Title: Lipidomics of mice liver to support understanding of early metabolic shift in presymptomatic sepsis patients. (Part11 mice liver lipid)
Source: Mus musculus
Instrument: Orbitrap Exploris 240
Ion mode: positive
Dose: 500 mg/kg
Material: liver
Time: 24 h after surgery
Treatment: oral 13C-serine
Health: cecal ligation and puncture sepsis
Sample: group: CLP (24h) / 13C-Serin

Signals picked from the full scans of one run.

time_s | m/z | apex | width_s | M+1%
793 | 763.065 | 4.7e5 | 12 | -
793 | 1012.267 | 4.5e5 | 3 | -
793 | 825.355 | 4.3e5 | 7 | -
793 | 747.219 | 4.2e5 | 6 | -
793 | 805.342 | 3.8e5 | 7 | -
793 | 895.333 | 3.4e5 | 8 | -
793 | 738.877 | 3.0e5 | 6 | -
793 | 1062.777 | 2.8e5 | 4 | -
794 | 750.556 | 1.0e6 | 9 | -
794 | 779.574 | 9.3e5 | 10 | -
794 | 825.606 | 8.6e5 | 8 | -
794 | 774.196 | 7.5e5 | 6 | -
794 | 586.519 | 7.2e5 | 5 | -
794 | 735.542 | 6.5e5 | 6 | 81
794 | 807.345 | 6.2e5 | 3 | -
794 | 753.221 | 6.0e5 | 11 | 89
794 | 692.618 | 5.4e5 | 3 | -
794 | 825.479 | 5.3e5 | 7 | -
794 | 814.474 | 5.0e5 | 9 | -
794 | 890.653 | 4.9e5 | 12 | -
794 | 786.954 | 4.9e5 | 6 | -
794 | 774.447 | 4.9e5 | 8 | -
794 | 766.940 | 4.8e5 | 9 | -
794 | 526.431 | 4.5e5 | 21 | -
794 | 812.473 | 4.3e5 | 9 | -
794 | 838.114 | 4.2e5 | 6 | -
794 | 1111.574 | 3.8e5 | 5 | -
794 | 878.644 | 3.5e5 | 7 | -
794 | 914.345 | 3.3e5 | 5 | -
794 | 496.421 | 3.1e5 | 21 | -
794 | 726.535 | 3.0e5 | 11 | -
794 | 624.237 | 8.4e5 | 9 | 62
794 | 794.336 | 7.1e5 | 7 | -
794 | 794.583 | 7.0e5 | 12 | -
794 | 766.568 | 6.6e5 | 12 | 81
794 | 618.582 | 6.4e5 | 4 | -
794 | 807.217 | 6.2e5 | 6 | -
794 | 775.949 | 5.9e5 | 5 | -
794 | 756.057 | 5.6e5 | 6 | -
794 | 799.962 | 5.6e5 | 8 | -
